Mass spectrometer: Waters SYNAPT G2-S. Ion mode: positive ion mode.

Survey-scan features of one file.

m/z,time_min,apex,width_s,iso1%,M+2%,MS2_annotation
167.106,3.26,2.2e4,14,-,-,
196.134,3.26,1.8e4,22,-,-,
174.092,3.26,1.5e4,12,-,-,
371.131,3.35,2.6e5,17,-,-,
255.065,3.35,2.4e5,17,14,2,
118.066,3.35,1.8e5,17,8,-,C8H8N+
146.061,3.35,1.5e5,26,-,-,C9H8NO+
335.022,3.35,9.4e4,22,16,-,C15H11O7S+
195.100,3.35,2.0e4,22,-,-,
713.318,3.35,1.7e4,22,31,35,
504.300,3.35,1.6e4,21,25,-,
441.115,3.41,8.3e5,14,-,-,
123.044,3.41,1.1e5,22,-,-,C7H7O2+
509.256,3.41,8.3e4,21,22,5,
387.162,3.41,3.5e4,12,-,-,
419.133,3.41,3.5e4,30,-,-,
269.136,3.41,2.4e4,12,-,-,
285.076,3.41,2.2e4,17,18,-,
268.154,3.41,1.4e4,21,-,-,
149.060,3.41,1.3e4,33,-,-,
220.064,3.49,4.0e5,12,-,-,
175.148,3.49,8.2e4,12,-,-,
409.183,3.49,7.9e4,26,19,-,
401.141,3.49,6.6e4,16,-,-,
199.022,3.49,1.6e4,21,-,-,
133.102,3.49,1.4e4,33,-,-,
131.050,3.55,7.4e5,12,-,-,C9H7O+
103.055,3.55,4.2e5,12,-,-,C8H7+
239.126,3.55,1.5e4,21,-,-,
697.360,3.62,2.9e5,16,-,-,
593.277,3.62,2.8e5,16,24,-,
177.164,3.62,1.7e5,12,-,-,
360.175,3.62,8.5e4,30,-,-,
588.321,3.62,3.8e4,16,29,-,
235.167,3.62,3.7e4,17,-,-,
121.102,3.62,3.3e4,16,-,-,
609.251,3.62,2.8e4,16,-,-,
287.146,3.62,2.4e4,16,-,-,
313.162,3.62,2.3e4,16,-,-,
571.295,3.62,2.2e4,16,-,-,
207.100,3.62,2.1e4,16,-,-,
208.096,3.62,1.6e4,35,-,-,
107.086,3.62,1.4e4,16,-,-,
297.145,3.70,2.5e5,17,-,-,
264.121,3.70,7.5e4,17,-,-,
130.066,3.70,5.6e4,26,-,-,
743.366,3.70,3.6e4,25,36,14,
639.282,3.70,2.9e4,25,30,-,
267.121,3.70,2.6e4,17,-,-,
407.167,3.70,2.6e4,30,-,-,
757.344,3.70,1.7e4,25,38,36,
176.071,3.70,1.6e4,16,-,-,
167.107,3.70,1.3e4,17,-,-,
251.162,3.76,3.6e4,17,-,-,
449.199,3.76,2.0e4,85,-,-,
125.097,3.76,1.7e4,14,-,-,
383.168,3.76,1.4e4,21,-,-,
226.144,3.84,2.7e4,17,-,-,
233.077,3.84,2.4e4,17,-,-,
397.146,3.84,2.4e4,21,-,-,
278.136,3.90,6.1e5,17,12,-,
238.144,3.90,1.0e5,14,-,-,
163.112,3.90,6.5e4,17,-,-,
413.214,3.90,3.9e4,14,-,-,
121.102,3.90,3.3e4,17,-,-,
269.136,3.90,2.9e4,21,-,-,
150.092,3.90,2.9e4,26,-,-,
294.110,3.90,1.7e4,29,-,-,
135.117,3.90,1.6e4,17,-,-,
553.282,3.99,1.1e5,16,-,-,
269.172,3.99,3.2e4,16,16,-,
413.141,3.99,2.8e4,16,-,-,
280.152,3.99,2.1e4,21,-,-,
256.154,3.99,1.8e4,21,-,-,
457.233,3.99,1.5e4,26,37,-,
240.159,3.99,1.4e4,16,-,-,
382.188,4.05,1.5e5,12,-,-,
741.386,4.05,1.3e5,17,-,-,
411.163,4.05,3.6e4,17,-,-,
787.391,4.05,2.9e4,25,29,11,
533.219,4.05,2.8e4,42,24,7,
357.188,4.05,2.3e4,17,-,-,
371.198,4.05,1.9e4,25,-,-,
209.117,4.05,1.9e4,17,-,-,
405.191,4.05,1.4e4,26,38,-,
238.105,4.11,5.7e4,16,13,-,
593.277,4.11,2.0e4,16,-,-,
275.126,4.11,2.0e4,16,-,-,
681.329,4.11,1.4e4,12,-,-,
179.107,4.11,1.3e4,16,-,-,
637.303,4.19,3.5e5,12,27,6,
195.100,4.19,1.1e5,17,-,-,
653.276,4.19,4.4e4,12,-,-,
632.348,4.19,4.2e4,12,-,-,
683.308,4.19,3.3e4,29,31,11,
615.321,4.19,2.7e4,12,-,-,
385.183,4.19,1.8e4,26,18,-,
121.065,4.19,1.6e4,26,-,-,
109.102,4.19,1.6e4,17,-,-,
409.183,4.25,1.4e5,17,20,-,
303.132,4.25,9.3e4,14,-,-,
175.149,4.25,3.2e4,17,-,-,C13H19+
383.167,4.25,1.8e4,29,-,-,
293.136,4.33,5.4e4,17,17,-,
479.246,4.33,2.0e4,34,44,-,
235.133,4.33,1.4e4,17,-,-,
292.152,4.39,6.7e5,17,-,-,
252.160,4.39,3.5e5,17,-,-,C14H22NO3+
755.368,4.39,2.1e5,17,-,-,
755.118,4.39,1.3e5,17,-,-,
177.128,4.39,9.3e4,17,-,-,
135.117,4.39,3.8e4,17,-,-,
149.133,4.39,3.4e4,21,-,-,
308.147,4.39,2.8e4,17,-,-,
195.138,4.39,2.3e4,17,-,-,
372.238,4.39,1.3e4,21,24,-,
149.060,4.39,1.3e4,21,-,-,
255.066,4.48,6.8e5,16,-,-,
257.081,4.48,6.8e4,25,-,-,
137.097,4.48,1.4e4,16,-,-,
249.146,4.54,8.7e4,17,-,-,
404.201,4.60,1.2e5,17,-,-,
291.157,4.60,2.7e4,16,-,-,
493.225,4.60,2.7e4,38,24,8,
831.417,4.60,1.8e4,33,42,10,
427.203,4.60,1.7e4,21,36,-,
243.102,4.60,1.7e4,16,-,-,
164.107,4.60,1.5e4,16,-,-,
265.142,4.60,1.3e4,33,-,-,
262.112,4.60,1.3e4,21,-,-,
397.183,4.68,1.9e5,12,-,-,
216.139,4.68,1.1e5,13,-,-,
681.329,4.74,2.9e5,12,29,-,
352.160,4.74,4.8e4,17,10,-,
676.373,4.74,4.4e4,17,-,-,
374.253,4.82,7.8e4,26,-,-,
727.335,4.82,3.2e4,29,33,12,
367.022,4.82,2.4e4,29,17,6,
637.303,4.82,2.4e4,12,-,-,
249.146,4.82,2.1e4,17,-,-,
577.246,4.88,6.1e4,21,27,7,
223.094,4.88,3.4e4,13,-,-,
264.122,4.88,2.9e4,17,-,-,
271.060,4.88,2.2e4,29,15,-,C15H11O5+
165.091,4.88,1.6e4,13,-,-,
457.204,4.88,1.3e4,29,27,-,
280.152,4.97,2.7e4,21,-,-,
501.259,4.97,2.7e4,38,45,-,
207.100,4.97,2.0e4,12,-,-,
240.160,4.97,1.5e4,26,-,-,
308.147,5.03,2.0e4,17,-,-,
351.017,5.03,1.9e4,38,16,-,
399.162,5.09,3.3e4,12,18,-,
407.167,5.09,1.6e4,29,21,-,
251.162,5.17,6.5e4,13,14,-,
412.142,5.23,3.7e4,12,-,-,
449.217,5.23,1.8e4,29,39,-,
259.097,5.45,3.7e5,12,-,-,
457.110,5.45,1.7e5,12,-,-,
149.060,5.45,7.9e4,12,-,-,
237.146,5.45,6.0e4,12,-,-,
537.251,5.45,3.2e4,21,26,-,
725.355,5.51,2.9e5,12,31,8,
720.399,5.51,4.2e4,12,37,-,
771.360,5.51,3.1e4,30,37,-,
225.110,5.57,2.0e5,12,-,-,
200.128,5.57,2.5e4,38,-,-,
705.380,5.66,3.0e5,17,-,-,
750.049,5.66,4.6e4,14,-,-,
750.217,5.66,4.5e4,17,-,-,
523.271,5.66,3.1e4,35,54,-,
249.146,5.66,1.6e4,17,-,-,
621.271,5.72,1.5e5,14,-,-,
667.277,5.72,2.2e4,23,29,-,
714.873,5.72,1.7e4,26,-,-,
545.284,5.80,6.7e4,18,50,-,
331.209,5.80,3.3e4,89,16,-,
534.293,5.80,2.4e4,14,49,-,
471.229,5.80,1.8e4,23,43,-,
553.272,5.80,1.5e4,18,-,-,
523.302,5.80,1.5e4,14,-,-,
815.386,5.87,5.3e4,21,38,-,
251.162,5.87,4.5e4,18,-,-,
769.380,5.87,3.2e4,13,-,-,
567.297,5.95,8.2e4,13,54,-,
493.243,5.95,2.4e4,13,46,-,
575.285,5.95,2.0e4,13,-,-,
829.366,5.95,1.6e4,13,52,77,
711.302,6.01,2.6e4,13,-,-,
813.406,6.08,7.8e4,21,5,-,
849.150,6.08,1.3e4,21,-,-,
271.060,6.22,2.0e4,18,-,-,
266.137,6.31,1.8e4,26,-,-,
181.086,6.45,2.3e4,13,-,-,C10H13O3+
219.136,6.45,2.1e4,16,-,-,
237.148,6.45,2.1e4,16,-,-,
315.177,6.45,2.1e4,52,-,-,
843.381,6.45,1.8e4,13,-,-,
299.055,6.45,1.6e4,26,-,-,
384.274,6.52,1.3e5,13,-,-,
395.203,6.52,6.9e4,13,-,-,
439.193,6.52,3.8e4,18,-,-,
397.219,6.66,1.3e5,18,19,-,
411.198,6.73,3.2e4,18,23,48,
439.229,6.81,9.4e4,23,32,-,
425.213,6.81,5.4e4,18,21,-,
237.148,6.81,2.9e4,18,-,-,
359.203,6.81,2.2e4,18,-,-,
441.208,6.81,1.9e4,13,-,-,
213.146,6.81,1.9e4,26,-,-,
261.110,6.87,1.2e5,26,13,-,
439.193,6.87,1.6e4,18,-,-,
353.229,6.96,6.4e4,16,20,-,
455.224,6.96,4.6e4,13,-,-,
218.154,7.02,5.0e5,18,-,-,
174.092,7.02,3.0e4,21,-,-,
373.219,7.08,9.4e4,13,-,-,
250.178,7.17,9.2e4,18,-,-,
371.203,7.17,2.1e4,21,-,-,
351.214,7.17,2.0e4,26,25,-,
249.146,7.17,1.3e4,30,-,-,
219.136,7.23,2.9e5,18,11,-,
151.112,7.23,1.7e5,18,-,-,
339.178,7.23,9.3e4,21,-,-,
191.107,7.23,3.8e4,18,-,-,
343.173,7.23,1.5e4,13,-,-,
439.229,7.31,1.9e4,18,-,-,
245.078,7.37,2.4e4,34,-,-,
291.156,7.37,1.3e4,18,-,-,
271.188,7.46,1.4e5,16,13,-,
240.232,7.46,5.4e4,13,-,-,
253.143,7.46,2.6e4,16,-,-,
221.151,7.52,3.1e5,13,-,-,
395.203,7.52,1.4e5,18,-,-,
337.200,7.52,2.1e4,18,-,-,
411.176,7.52,1.8e4,30,-,-,
355.210,7.52,1.5e4,21,-,-,
277.178,7.52,1.4e4,39,19,-,
319.189,7.52,1.3e4,18,-,-,
323.183,7.58,3.7e4,16,-,-,
167.071,7.58,2.0e4,25,10,-,
343.209,7.58,1.8e4,16,-,-,
350.254,7.67,5.8e5,21,25,9,
171.120,7.67,3.8e4,26,-,-,
218.157,7.67,3.3e4,26,-,-,
423.234,7.67,1.7e4,18,-,-,
339.250,7.73,1.5e5,13,17,-,
367.209,7.73,9.6e4,18,-,-,
263.237,7.73,3.1e4,18,-,-,
340.357,7.73,2.4e4,18,-,-,
245.226,7.73,1.9e4,18,-,-,
235.167,7.73,1.7e4,30,-,-,
293.172,7.81,3.6e4,18,-,-,
267.157,7.81,2.2e4,18,-,-,
239.162,7.87,7.8e4,26,-,-,
365.229,7.87,6.2e4,18,21,-,
259.167,7.87,1.9e4,34,17,-,
268.264,7.96,5.4e5,16,-,-,
229.086,7.96,5.5e4,16,-,-,
241.178,7.96,5.3e4,21,-,-,
439.229,7.96,2.6e4,21,-,-,
237.147,7.96,1.7e4,21,-,-,
311.219,7.96,1.6e4,16,-,-,
285.204,8.02,5.2e5,18,-,-,
346.168,8.02,1.9e5,18,18,5,C16H28NO5S+
149.060,8.02,8.3e4,18,-,-,
268.300,8.02,6.9e4,21,-,-,
286.310,8.02,6.8e4,21,20,-,
329.230,8.02,6.5e4,18,17,-,
368.150,8.02,4.7e4,18,20,-,
179.143,8.02,4.5e4,18,-,-,
186.185,8.02,3.9e4,18,-,-,
253.141,8.02,3.8e4,16,-,-,
301.178,8.02,3.8e4,18,-,-,
307.188,8.02,3.0e4,18,-,-,
390.132,8.02,2.4e4,18,-,-,
105.034,8.02,2.3e4,21,-,-,
337.234,8.08,1.0e5,16,19,-,
351.214,8.08,5.1e4,16,-,-,
389.229,8.08,3.2e4,21,-,-,
433.255,8.08,3.1e4,26,-,-,
353.209,8.08,1.6e4,16,-,-,
281.172,8.08,1.3e4,16,-,-,
367.245,8.17,5.0e5,14,19,-,
337.321,8.17,6.2e4,26,-,-,
321.240,8.17,5.1e4,30,20,-,
335.219,8.17,4.5e4,30,20,-,
383.219,8.17,4.5e4,18,-,-,
263.237,8.17,4.5e4,14,20,-,
249.183,8.17,3.7e4,30,17,-,
283.188,8.17,3.0e4,18,-,-,
245.227,8.17,2.9e4,14,-,-,
333.203,8.17,2.6e4,43,22,-,
518.322,8.17,2.4e4,18,-,-,
295.226,8.17,2.1e4,18,23,-,
375.214,8.23,3.1e5,18,-,-,
241.178,8.23,1.6e5,18,-,-,
339.251,8.23,4.4e4,18,-,-,
393.224,8.31,2.2e5,14,-,-,
331.188,8.31,4.2e4,18,18,-,
315.194,8.31,3.0e4,14,-,-,
409.198,8.31,2.6e4,18,-,-,
291.194,8.31,2.2e4,39,17,-,
193.123,8.31,1.9e4,18,-,-,
310.237,8.31,1.3e4,23,-,-,
321.204,8.31,1.3e4,18,-,-,
279.232,8.37,3.4e4,21,20,-,
337.177,8.37,2.3e4,18,-,-,
325.235,8.37,1.4e4,18,-,-,
269.209,8.46,2.6e5,16,-,-,
521.342,8.46,2.2e5,16,-,-,
235.169,8.46,7.5e4,16,-,-,
263.198,8.46,5.4e4,16,16,-,
241.216,8.46,2.6e4,16,-,-,
417.224,8.46,2.0e4,12,-,-,
293.209,8.52,3.7e4,21,-,-,
333.181,8.52,3.2e4,18,-,-,
225.091,8.52,2.1e4,12,-,-,
257.190,8.52,1.6e4,21,-,-,
365.136,8.58,2.3e6,12,-,-,
395.240,8.58,5.3e5,12,19,-,
411.214,8.58,7.4e4,12,-,-,
423.271,8.58,6.0e4,16,-,-,
394.257,8.58,4.3e4,12,-,-,
263.237,8.58,3.9e4,21,-,-,
282.279,8.58,3.9e4,16,-,-,
118.066,8.58,2.3e4,16,-,-,
245.227,8.58,2.1e4,21,-,-,
441.224,8.58,1.7e4,25,26,-,
322.271,8.58,1.6e4,21,-,-,
496.339,8.67,1.1e6,12,-,-,LPC 16:0; C24H50NO7P [M+H]+
313.235,8.67,2.8e5,12,-,-,
219.175,8.67,1.1e5,18,15,-,
317.209,8.67,8.1e4,30,20,-,
335.201,8.67,7.3e4,18,-,-,
508.384,8.67,7.3e4,21,-,-,
454.292,8.67,5.7e4,18,-,-,
329.209,8.67,3.6e4,18,-,-,
353.230,8.67,3.0e4,18,-,-,
357.261,8.67,3.0e4,12,-,-,
519.326,8.67,2.1e4,21,-,-,
379.245,8.67,1.6e4,26,22,-,
280.263,8.67,1.6e4,21,-,-,
449.287,8.73,5.8e4,13,-,-,
277.215,8.73,5.8e4,30,18,-,
493.313,8.73,4.5e4,21,-,-,
405.261,8.73,4.2e4,21,-,-,
301.214,8.73,3.8e4,18,-,-,
348.251,8.73,3.7e4,14,-,-,
537.339,8.73,2.8e4,30,-,-,
320.256,8.73,2.1e4,18,-,-,
273.185,8.73,1.8e4,18,-,-,
425.251,8.73,1.8e4,25,-,-,
255.232,8.73,1.6e4,18,-,-,
522.355,8.81,6.9e4,13,30,-,LPC 18:1; C26H52NO7P [M+H]+
319.224,8.81,5.2e4,21,18,-,
321.183,8.81,1.5e4,18,-,-,
395.276,8.81,1.4e4,18,-,-,
550.431,8.87,3.5e5,21,38,13,
443.240,8.87,2.2e4,25,28,-,
703.473,8.87,2.1e4,56,44,-,
251.201,8.87,2.0e4,14,-,-,
439.266,8.87,1.9e4,18,-,-,
323.199,8.87,1.5e4,18,-,-,
139.988,8.87,1.4e4,111,-,-,
705.486,8.87,1.3e4,35,41,-,
228.233,8.96,2.7e5,13,-,-,
327.251,8.96,1.4e5,13,-,-,
313.214,8.96,1.0e5,16,18,-,
371.183,8.96,7.0e4,21,-,-,
291.230,8.96,6.4e4,16,19,-,
205.195,8.96,5.6e4,16,-,-,
389.230,8.96,4.2e4,26,-,-,
477.282,8.96,3.5e4,25,-,-,
269.247,8.96,3.4e4,16,-,-,
149.133,8.96,2.4e4,16,-,-,
399.273,8.96,2.3e4,16,-,-,
343.225,8.96,2.1e4,21,-,-,
209.190,8.96,1.8e4,21,-,-,
315.229,8.96,1.6e4,21,-,-,
371.277,8.96,1.4e4,13,-,-,
350.267,9.02,9.5e5,13,18,-,
282.279,9.02,6.9e5,13,-,-,
375.251,9.02,5.9e5,18,-,-,
419.277,9.02,5.4e5,18,-,-,
463.303,9.02,5.0e5,18,25,4,C25H44NaO6+
507.329,9.02,5.0e5,18,27,-,
551.355,9.02,3.6e5,21,-,-,
331.225,9.02,3.0e5,18,-,-,
567.329,9.02,2.0e5,26,-,-,
265.253,9.02,7.1e4,18,21,-,
678.477,9.02,4.8e4,16,36,-,
247.242,9.02,4.5e4,18,20,-,
254.248,9.02,3.7e4,18,-,-,
271.154,9.02,2.9e4,35,-,-,
367.244,9.02,1.7e4,25,-,-,
580.423,9.08,1.4e5,16,-,-,
242.248,9.08,6.4e4,13,-,-,
349.235,9.08,5.5e4,13,-,-,
311.218,9.08,4.1e4,21,-,-,
